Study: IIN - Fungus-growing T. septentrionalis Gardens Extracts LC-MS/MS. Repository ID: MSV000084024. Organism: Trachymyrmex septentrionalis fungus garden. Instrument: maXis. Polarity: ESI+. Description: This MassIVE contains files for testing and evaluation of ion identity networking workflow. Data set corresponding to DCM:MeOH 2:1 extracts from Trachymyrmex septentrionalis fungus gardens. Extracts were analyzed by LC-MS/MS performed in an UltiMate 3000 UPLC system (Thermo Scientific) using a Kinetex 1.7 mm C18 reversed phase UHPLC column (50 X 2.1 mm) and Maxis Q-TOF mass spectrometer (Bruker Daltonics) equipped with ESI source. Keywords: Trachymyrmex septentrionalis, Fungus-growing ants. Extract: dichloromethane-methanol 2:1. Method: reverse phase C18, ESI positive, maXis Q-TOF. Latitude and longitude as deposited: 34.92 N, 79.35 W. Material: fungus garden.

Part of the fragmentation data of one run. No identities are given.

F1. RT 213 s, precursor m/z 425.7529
138.0885=89
146.0550=89
147.0456=74
153.0487=83
195.0348=65
195.1160=66
230.0781=92
321.0300=70
391.7100=100
423.1833=82

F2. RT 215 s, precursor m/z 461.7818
133.0799=79
221.0770=80
227.1780=82
255.1222=96
274.0742=98
313.2181=100
316.1330=82
368.1717=90
369.1578=80
399.2586=87

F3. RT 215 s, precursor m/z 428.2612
130.1233=17
133.0863=100
182.1046=19
212.1008=17
215.0663=17
222.0598=15
270.9685=16
284.1715=16
324.2541=17
396.2670=15

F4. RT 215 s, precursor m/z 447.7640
133.0814=100
140.1066=40
166.0843=53
177.1110=84
206.1391=40
308.0944=47
352.1590=39
364.9781=50
380.1806=46
390.1443=90

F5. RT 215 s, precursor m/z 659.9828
171.1493=25
199.1457=35
234.0828=14
263.1435=56
264.1370=18
326.2054=22
360.1904=100
361.1968=49
602.0093=36
658.3960=15

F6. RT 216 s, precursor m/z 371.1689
100.9712=8
129.1024=10
186.9696=9
189.0155=9
194.9780=9
260.1701=10
279.9831=9
299.0048=10
353.9485=9
371.1667=100

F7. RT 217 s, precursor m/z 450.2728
111.0473=17
111.0729=16
124.0652=16
133.0855=100
167.9862=15
177.1070=21
178.1122=17
303.9476=14
330.1024=15
339.1483=14

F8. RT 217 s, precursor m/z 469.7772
133.0840=79
144.0759=24
177.1124=100
181.0956=14
229.1578=30
230.1385=17
265.1729=15
309.1906=15
326.1082=15
435.2162=17

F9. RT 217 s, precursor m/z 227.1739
98.0910=17
128.0791=15
170.0823=27
179.9955=41
182.0791=100
182.9945=21
183.0844=31
184.0951=30
214.0579=66
225.1396=35

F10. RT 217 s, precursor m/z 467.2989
111.0714=28
133.0859=100
173.1304=29
177.1092=28
183.0828=35
218.1013=30
221.1261=53
265.1720=31
347.1273=34
366.1686=29

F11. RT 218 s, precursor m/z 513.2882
171.1462=11
199.1414=11
227.1095=13
245.1117=100
246.1141=11
342.1808=35
455.2688=20
469.2634=10
472.2860=13
486.2641=12

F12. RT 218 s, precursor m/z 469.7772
117.0750=38
133.0883=100
151.1117=40
166.0926=39
193.0773=41
222.8972=37
240.1115=38
309.1867=38
327.2174=44
397.1050=49

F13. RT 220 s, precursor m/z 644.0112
147.0743=20
221.0800=20
426.0176=20
457.9863=23
480.2411=20
582.0225=21
602.0233=100
641.3734=35
642.3851=28
644.0065=60

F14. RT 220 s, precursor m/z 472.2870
102.0668=66
133.0858=100
153.0907=18
165.1029=12
177.1077=21
218.1741=16
228.1638=12
300.1363=16
355.7203=13
371.8139=17

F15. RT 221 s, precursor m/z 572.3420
169.1310=39
170.1355=11
195.1138=17
197.1307=13
217.1267=13
245.1309=18
263.1340=14
376.2228=48
473.2766=100
474.2864=35

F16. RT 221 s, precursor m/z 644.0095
124.0091=20
284.1239=18
289.9845=23
395.2250=19
432.0475=20
477.9776=25
513.7706=18
518.0098=28
602.0323=100
605.3271=20

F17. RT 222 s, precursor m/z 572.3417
120.0795=22
169.1313=40
170.1309=23
197.1216=38
217.1344=61
255.1181=29
279.1731=59
376.2252=52
473.2659=100
474.2820=53

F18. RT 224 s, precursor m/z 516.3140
102.0649=57
111.0567=19
133.0853=100
146.0904=21
147.0604=18
177.1149=84
195.1105=18
221.1379=21
259.0971=18
403.1451=17

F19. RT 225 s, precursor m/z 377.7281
169.1301=29
197.1293=100
198.1261=16
263.1386=43
294.1803=17
296.1948=98
297.1979=27
360.1973=15
365.2533=13
367.2702=22

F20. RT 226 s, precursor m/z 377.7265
169.1321=37
171.1577=20
197.1283=77
198.1250=24
240.1034=24
263.1368=39
264.1400=25
294.1967=26
296.1977=100
297.1941=17

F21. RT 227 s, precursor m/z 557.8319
117.0901=39
133.0852=100
155.0946=38
177.1118=95
199.1304=50
211.0503=55
217.0878=41
221.1388=50
291.1281=41
376.1415=46

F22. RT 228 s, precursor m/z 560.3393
102.0617=19
133.0674=19
133.0864=100
146.0953=18
147.0937=16
199.1264=30
221.1284=22
264.1428=18
398.2376=17
558.2925=35

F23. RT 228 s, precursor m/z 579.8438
133.0858=100
134.0791=20
144.0689=34
177.1117=41
210.1025=21
221.1329=26
283.1760=37
463.2652=21
549.9410=25
579.8406=25

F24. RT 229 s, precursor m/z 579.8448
102.0678=21
133.0862=100
146.0944=33
166.0888=30
177.1098=27
201.0988=19
215.0611=18
432.5086=21
479.2575=23
486.2381=23

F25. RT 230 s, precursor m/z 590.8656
113.0544=22
117.0886=23
125.0552=23
133.0853=100
166.0893=20
177.1090=82
188.1014=19
280.2716=21
341.2190=21
423.7193=23

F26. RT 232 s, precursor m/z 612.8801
124.0832=18
131.0702=17
133.0868=61
155.1012=21
166.0888=17
177.1123=100
183.1557=17
244.1352=16
296.2061=18
368.6697=17

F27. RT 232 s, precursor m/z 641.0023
110.0666=17
247.1500=15
487.2943=16
578.2388=21
582.0294=19
582.3564=15
602.0264=100
603.0194=31
603.1159=16
604.9958=19

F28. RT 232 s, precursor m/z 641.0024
221.1375=20
309.1917=14
480.2110=9
517.9448=10
537.9935=11
540.0098=11
562.0087=12
602.0248=100
603.0262=13
641.0115=20

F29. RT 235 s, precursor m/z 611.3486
169.1345=8
197.1300=18
245.1121=100
246.1188=13
295.1907=9
296.1932=22
395.2541=8
455.2622=15
555.3354=9
583.3239=17

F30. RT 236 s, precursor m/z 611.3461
197.1361=22
245.1115=100
296.1975=23
342.1874=12
395.2614=17
427.2661=14
455.2741=15
492.3310=9
583.3300=14
584.3235=9

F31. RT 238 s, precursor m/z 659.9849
102.0666=23
138.0526=19
204.0818=21
251.0794=18
274.9184=16
480.5186=17
489.2593=16
498.1774=16
502.1698=20
602.0298=100

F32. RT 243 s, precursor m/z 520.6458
117.0902=19
132.0752=15
133.0872=100
137.0668=21
177.1118=55
221.1411=22
222.1399=15
297.0154=15
321.1172=15
425.9667=15

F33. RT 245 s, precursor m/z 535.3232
117.0611=15
133.0850=100
155.0971=18
174.0694=15
177.1100=69
178.1120=17
235.8112=16
321.2219=18
402.2315=26
406.7479=15

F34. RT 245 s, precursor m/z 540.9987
116.9194=20
124.0820=19
133.0856=100
144.0760=20
177.1156=24
201.1154=19
221.1336=34
353.7183=24
393.2032=24
403.0022=21

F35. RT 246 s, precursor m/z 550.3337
102.0726=40
118.0966=15
133.0418=21
133.0852=100
135.0900=17
175.0925=14
177.1118=60
185.1018=17
221.1348=31
374.1678=48

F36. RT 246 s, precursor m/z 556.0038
97.0979=22
133.0851=100
139.0698=21
173.0804=19
177.1072=67
188.1030=19
247.1005=24
299.0783=32
437.2333=35
481.2506=24

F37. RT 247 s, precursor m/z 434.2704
169.1314=32
184.1367=12
197.1291=72
296.1951=100
367.2690=15
376.2216=12
393.2538=23
394.2416=18
395.2601=61
396.2718=13

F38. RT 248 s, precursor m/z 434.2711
132.1026=15
169.1308=20
197.1302=56
217.1327=15
296.1968=100
297.1976=9
367.2747=8
393.2489=16
395.2642=80
396.2637=19

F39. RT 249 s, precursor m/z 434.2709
169.1327=47
195.1100=19
197.1288=82
296.1962=100
367.2734=16
368.2736=15
393.2544=14
394.2529=21
395.2683=92
396.2567=19

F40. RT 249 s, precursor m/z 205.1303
125.0063=11
185.0445=26
186.0506=100
187.0475=10
188.1010=9
202.8320=4

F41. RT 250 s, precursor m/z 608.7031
131.0720=19
133.0874=100
146.0943=28
177.1118=73
215.1122=21
301.0906=18
319.0549=18
454.2307=17
562.0125=17
593.3662=17

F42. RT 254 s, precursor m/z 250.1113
100.0760=5
134.0472=33
152.0602=11
165.0212=10
167.0228=8
180.0140=5
182.0481=100
183.0495=8
184.0515=6
194.0514=13

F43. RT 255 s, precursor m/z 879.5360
209.1318=10
210.1397=5
308.1993=18
342.1818=6
376.2222=6
407.2751=7
473.2775=100
474.2821=34
475.2903=7
879.5460=6

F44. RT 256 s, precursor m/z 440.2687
120.0788=29
153.1400=38
154.1423=23
181.1310=45
195.1122=25
209.1267=85
308.1956=87
309.1975=23
407.2725=100
408.2657=29

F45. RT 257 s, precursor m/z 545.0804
111.0769=27
124.0793=41
133.0846=100
159.1010=19
177.1125=36
281.0938=22
322.1000=19
405.1817=25
437.2365=20
493.9984=19

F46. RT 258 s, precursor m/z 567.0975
102.0641=11
121.0389=15
133.0833=100
142.0994=22
169.1104=11
174.0724=12
177.1089=44
199.1263=13
283.1772=12
550.9396=12

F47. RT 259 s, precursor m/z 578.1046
133.0860=100
146.0938=23
152.8989=11
155.1135=11
168.1060=10
174.0710=21
177.1097=46
214.0462=12
221.1342=18
265.1602=17

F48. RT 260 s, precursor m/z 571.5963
103.0422=21
133.0878=61
133.1125=21
177.1136=100
196.0824=20
199.1308=27
213.1594=19
221.1385=21
381.8981=20
452.0809=20

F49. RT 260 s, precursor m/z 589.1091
111.0758=11
133.0857=100
147.0952=12
155.1034=11
170.0275=20
188.1140=14
195.1096=15
283.1761=11
437.2376=12
558.0243=25

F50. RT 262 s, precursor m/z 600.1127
102.0689=19
125.0884=28
133.0829=60
175.0914=27
177.1130=100
262.1226=26
392.0468=18
565.0981=18
571.0609=17
580.5148=21

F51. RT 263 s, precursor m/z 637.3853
102.0607=18
133.0860=100
144.0700=20
170.0240=14
175.0966=18
177.1133=43
219.1204=23
221.1383=19
405.2139=14
602.0283=25

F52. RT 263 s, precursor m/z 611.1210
124.0771=32
133.0878=100
133.1111=20
159.0986=17
177.1115=31
181.0691=16
214.9469=15
216.1284=16
345.2912=16
349.1906=14

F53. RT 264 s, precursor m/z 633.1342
102.0687=20
113.0759=13
115.0709=18
124.0784=14
133.0851=95
146.0930=15
177.1113=100
199.1238=16
210.1103=15
363.8565=15

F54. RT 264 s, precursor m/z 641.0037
102.0673=16
124.0788=35
133.0870=100
144.0793=28
166.0880=19
177.1124=30
582.0230=17
602.0168=57
637.7739=11
640.9957=14

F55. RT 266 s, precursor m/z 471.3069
102.0895=100
123.1117=19
131.1067=16
133.0854=37
144.0748=15
175.0782=21
218.0903=15
272.1524=15
277.1025=16
471.3119=66

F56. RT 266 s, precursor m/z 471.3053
102.0703=12
102.0914=100
103.0889=9
123.1183=32
128.1028=8
133.0853=17
262.1233=9
287.1340=8
331.1752=8
471.3076=35

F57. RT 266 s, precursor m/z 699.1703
102.0681=9
124.0765=13
133.0847=100
146.0936=16
168.1049=10
177.1132=62
210.1131=16
221.1317=13
331.1723=9
644.0042=9

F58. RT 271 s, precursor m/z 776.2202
133.0850=75
155.0903=17
166.0914=13
175.0964=13
177.1120=100
178.1178=21
221.1400=53
265.1676=17
353.2151=14
393.2117=21

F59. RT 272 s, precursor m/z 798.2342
102.0677=15
131.0703=13
133.0852=100
134.0882=10
146.0933=16
166.0876=9
175.0940=15
177.1116=34
178.1104=12
221.1357=10

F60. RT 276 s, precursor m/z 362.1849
166.9996=21
185.0118=100
193.0805=7
203.0219=60
207.0794=10
221.0343=29
248.1183=87
257.1274=18
267.0916=18
285.1041=22

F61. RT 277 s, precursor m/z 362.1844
167.0001=19
185.0103=100
186.0139=14
203.0178=43
248.1178=77
257.1273=26
267.0909=20
285.0658=18
285.1042=26
321.0802=19

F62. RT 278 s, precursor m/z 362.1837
184.0911=17
185.0100=22
201.0549=17
229.0703=17
248.1161=100
251.1157=21
267.0952=24
285.1002=21
285.1196=24
323.0694=21

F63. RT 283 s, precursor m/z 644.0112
102.0694=48
133.0839=69
174.0693=23
347.1632=31
364.1608=33
473.2586=29
582.0221=24
602.0306=52
640.9857=27
644.0108=100

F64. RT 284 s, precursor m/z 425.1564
120.0539=12
123.0835=13
177.0446=13
219.0548=14
220.1305=13
252.1773=12
260.1673=15
284.0988=14
313.2144=14
425.1545=100

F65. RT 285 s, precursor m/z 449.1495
163.0161=5
175.0127=7
225.1957=53
226.1994=8
260.9905=5
337.0240=100
338.0229=8
393.0842=60
394.0881=19
395.0894=4

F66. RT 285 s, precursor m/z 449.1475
147.1156=7
151.0093=6
163.0168=7
175.0206=7
225.1967=54
226.1978=10
337.0234=100
338.0293=11
393.0855=58
394.0895=5

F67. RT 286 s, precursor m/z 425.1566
147.1147=14
169.0904=16
225.1957=24
240.1705=12
252.9293=11
301.1634=12
310.9128=12
313.2032=13
417.0398=12
425.1511=100

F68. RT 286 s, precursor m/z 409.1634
100.1177=18
202.0442=16
225.1907=13
233.1004=13
252.2387=18
263.0799=31
282.0958=14
321.0805=14
333.2419=14
409.1650=100

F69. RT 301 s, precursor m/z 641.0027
188.1013=15
189.1159=14
323.2132=15
409.1657=54
410.1668=26
469.3071=18
519.2133=18
539.9978=14
602.0181=100
640.9989=35

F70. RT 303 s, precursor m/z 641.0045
207.0768=17
328.1422=14
383.2144=17
409.1632=77
410.1510=17
410.1875=15
561.2787=14
602.0191=100
603.0333=21
640.9976=37

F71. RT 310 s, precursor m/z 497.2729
111.0426=5
124.1169=5
160.0762=5
173.1330=5
194.0447=4
224.2375=68
225.2388=14
270.2408=27
369.2410=5
497.2705=100

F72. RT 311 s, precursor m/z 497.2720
155.0054=12
181.0255=13
190.1268=12
195.1261=15
224.2391=100
231.0102=14
270.2451=41
271.2434=11
364.1228=11
497.2693=77

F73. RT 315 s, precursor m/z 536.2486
105.0691=20
178.1219=19
214.1584=42
296.1804=13
356.1820=41
416.2002=49
417.2112=16
476.2291=95
477.2298=16
536.2427=100

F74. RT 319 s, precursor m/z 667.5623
115.0831=8
352.2841=6
369.3147=7
409.1702=8
477.9790=6
540.0043=11
622.0294=100
623.0386=13
624.0236=5
667.5646=8

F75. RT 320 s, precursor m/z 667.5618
115.0878=6
177.0582=4
351.2942=10
352.2766=10
369.3068=6
409.1790=6
540.0201=8
607.2745=5
622.0308=100
623.0261=14

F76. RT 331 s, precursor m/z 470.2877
197.0255=16
226.2530=100
271.1620=13
272.2689=13
273.2683=12
329.2624=34
418.1766=19
448.1752=13
467.2238=32
468.2270=36

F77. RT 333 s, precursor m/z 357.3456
109.0996=22
220.1224=21
226.2519=19
254.2497=20
312.2929=50
322.3109=100
323.3110=19
339.3428=49
341.0478=22
357.3434=19

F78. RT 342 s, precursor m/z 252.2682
97.1012=61
109.1049=58
135.0081=55
163.0614=54
165.1583=57
167.9897=48
169.0086=94
199.0930=64
229.1134=53
247.1233=100

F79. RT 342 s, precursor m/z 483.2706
95.0896=17
109.1016=11
149.1232=14
155.0030=10
173.0177=24
252.2661=57
253.2647=20
298.2794=16
311.2528=100
312.2596=21

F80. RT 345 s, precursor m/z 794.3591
292.2065=10
293.2056=8
297.0112=6
339.3402=6
554.2672=6
614.2792=9
674.3170=22
734.3350=20
735.3311=7
794.3577=100

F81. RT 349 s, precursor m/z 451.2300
100.1136=11
106.0636=25
191.1420=9
203.1429=11
308.2961=16
324.2047=14
353.2471=93
354.2475=20
367.2090=8
451.2293=100

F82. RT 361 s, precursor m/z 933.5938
216.0591=5
313.2740=23
314.2764=6
339.2884=100
340.2945=19
341.2979=5
436.2849=5
454.2932=19
480.3058=10
622.0284=4

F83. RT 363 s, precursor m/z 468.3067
155.0105=9
156.0103=8
165.1215=9
191.9458=9
313.2724=100
314.2755=15
325.2838=14
327.3084=10
465.2473=11
466.2477=9

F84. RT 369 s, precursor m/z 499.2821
192.9546=12
267.1470=11
339.2906=31
361.2693=7
441.2366=13
457.2127=9
459.2455=100
460.2408=8
475.2151=19
476.2066=10

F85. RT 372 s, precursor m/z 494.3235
95.0875=22
105.0769=20
109.0921=15
133.0801=16
136.9975=16
155.0152=35
339.2955=100
340.3010=29
355.3781=16
457.2174=19

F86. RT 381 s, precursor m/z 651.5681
115.0841=100
116.0699=26
159.0786=27
237.2178=20
333.2866=37
351.2991=67
352.2960=38
369.3070=60
370.3002=18
651.5637=28

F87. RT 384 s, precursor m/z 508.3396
98.1096=8
119.0501=9
133.0858=9
154.0521=9
155.0136=11
190.0912=9
339.2786=11
353.3021=100
354.3095=39
355.3163=8

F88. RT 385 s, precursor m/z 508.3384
149.0923=19
149.1306=19
150.1266=18
179.0748=19
195.1039=38
252.1386=17
255.1184=18
353.3095=100
354.3166=42
449.2827=26

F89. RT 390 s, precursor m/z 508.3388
95.0838=4
97.1021=4
109.0998=12
172.1659=6
254.2555=5
336.3289=5
353.3013=100
354.3120=21
355.3165=8
475.1819=4

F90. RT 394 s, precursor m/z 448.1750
126.0598=6
232.0386=12
243.1796=6
393.3774=5
400.1554=5
404.1865=100
404.2708=5
405.1849=21
406.1841=6
448.1695=30

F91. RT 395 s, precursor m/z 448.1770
100.1022=5
150.0432=5
171.0614=5
253.1902=5
297.0438=4
404.1864=57
405.1761=7
405.2078=9
406.1829=5
448.1760=100

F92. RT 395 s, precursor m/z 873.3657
404.1901=12
405.1931=4
448.1774=100
449.1812=22
450.1754=7

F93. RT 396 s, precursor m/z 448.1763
157.0122=5
167.9973=4
179.0112=5
232.0470=5
347.3166=3
384.1110=3
404.1816=46
405.1936=10
406.1787=3
448.1718=100

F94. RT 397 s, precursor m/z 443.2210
100.0378=21
119.0565=25
127.1450=9
138.1319=10
140.0865=10
155.0146=100
184.0428=10
210.0618=21
272.0426=19
382.1989=11

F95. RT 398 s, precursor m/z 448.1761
173.1320=6
175.1089=2
179.0116=3
185.1346=2
191.1424=5
232.0412=2
404.1858=32
405.1872=10
406.1873=2
448.1745=100

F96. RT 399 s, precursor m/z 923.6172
323.1977=100
324.2032=24
325.2019=3
341.2103=69
342.2124=13
343.2169=3

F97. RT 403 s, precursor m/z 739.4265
164.0066=5
315.1604=3
369.3792=3
448.1725=12
575.5045=6
576.5004=3
594.5072=3
595.5153=3
597.4850=4
739.4238=100

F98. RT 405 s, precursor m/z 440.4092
102.0897=14
128.0974=6
155.0126=6
283.2614=86
284.2638=29
300.2900=15
301.2903=8
340.3156=100
341.3257=18
440.4093=47

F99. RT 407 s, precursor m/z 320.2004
95.0527=9
103.0524=12
105.0698=100
106.0751=10
112.9694=8
132.0363=13
147.0827=28
148.0846=9
180.0718=11
225.1314=9

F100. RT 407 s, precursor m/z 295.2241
121.0309=11
127.0838=3
149.0236=100
150.0214=10
151.0126=2
155.1151=3
167.0268=4
167.9933=3
282.0984=4
293.2464=2

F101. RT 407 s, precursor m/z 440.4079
102.0930=9
283.2665=80
284.2625=19
300.3058=9
301.2934=7
340.3208=100
341.3180=17
366.3421=6
384.3335=7
440.4077=46

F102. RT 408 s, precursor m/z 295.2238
105.0682=5
121.0433=7
149.0241=100
150.0297=7
176.0094=5
185.0504=5
207.1017=6
254.2800=6
282.0885=16
282.1161=12

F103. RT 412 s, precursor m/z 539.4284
123.1173=3
278.1994=5
278.7027=2
281.2090=100
282.2120=18
283.2635=9
284.2657=3
340.3205=29
341.3237=7
366.3354=2

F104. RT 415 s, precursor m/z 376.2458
123.1153=20
136.9297=21
155.1055=17
172.9497=52
192.9600=18
202.0846=16
244.1175=18
264.1215=21
334.1732=16
376.2479=100

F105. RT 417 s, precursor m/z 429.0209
95.0503=4
136.0207=4
167.9926=60
168.9932=4
169.9880=5
234.0410=6
262.0356=100
263.0350=14
264.0353=12
324.3321=3

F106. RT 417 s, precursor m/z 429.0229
136.0215=5
167.9955=50
168.9925=6
169.9818=5
234.0405=12
249.1930=5
262.0016=7
262.0354=100
263.0352=17
264.0438=7

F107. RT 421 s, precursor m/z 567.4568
102.0864=11
283.1948=12
293.1744=15
295.2195=74
296.2596=11
297.2374=11
309.2679=17
309.2914=12
366.3362=100
367.3481=23

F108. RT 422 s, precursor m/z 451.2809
95.0512=11
107.0497=9
121.0366=8
133.1023=11
135.0764=24
204.0702=8
282.1910=10
290.2087=13
377.2097=100
378.2201=8

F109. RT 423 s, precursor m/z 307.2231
121.0335=10
123.1164=6
136.0206=8
149.0227=100
149.1317=5
150.0263=7
167.9951=17
213.0907=5
224.0229=6
264.7845=5

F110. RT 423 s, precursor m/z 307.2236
111.0795=10
135.0115=13
135.1132=15
149.0237=94
150.0222=23
164.1459=10
167.9939=100
181.0751=8
227.0688=7
259.2344=7

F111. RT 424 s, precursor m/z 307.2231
123.1161=6
146.8479=6
149.0207=42
167.9957=100
169.9897=13
180.9835=5
194.1184=8
251.2393=9
259.2321=9
265.2480=14

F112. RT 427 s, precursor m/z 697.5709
115.0859=100
133.0991=26
159.0755=21
367.2940=28
377.3170=43
378.3148=31
379.3082=22
385.3019=25
395.3291=26
697.5681=35

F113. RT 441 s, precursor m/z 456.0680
175.0366=20
179.9921=39
191.9926=18
207.0025=97
208.0117=18
255.0878=22
272.0524=49
289.0823=100
290.0869=24
291.0715=19

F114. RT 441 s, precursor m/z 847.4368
106.0638=1
112.1026=2
147.0931=1
158.1194=1
329.2094=1
330.2299=1
341.3402=2
362.9816=1
369.3048=2
847.4351=100

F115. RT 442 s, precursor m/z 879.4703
163.1044=1
285.0632=1
347.1306=1
655.6163=1
779.5797=1
875.5745=1
876.5930=2
877.6048=2
877.7471=1
879.4717=100

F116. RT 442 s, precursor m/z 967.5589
219.0194=3
249.1841=3
282.2497=3
293.2438=3
549.4982=3
576.5649=3
668.4954=2
707.3867=3
756.5546=3
967.5587=100

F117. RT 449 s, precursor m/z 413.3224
102.0526=5
146.1026=3
150.0590=9
153.9625=3
162.0767=3
172.0632=13
190.0863=3
284.1852=3
366.3026=3
413.3257=100

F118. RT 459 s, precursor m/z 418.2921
149.0959=6
190.8737=5
195.0820=15
200.1128=5
244.1036=6
251.1385=8
304.1493=11
306.1199=6
306.1650=17
418.2876=100
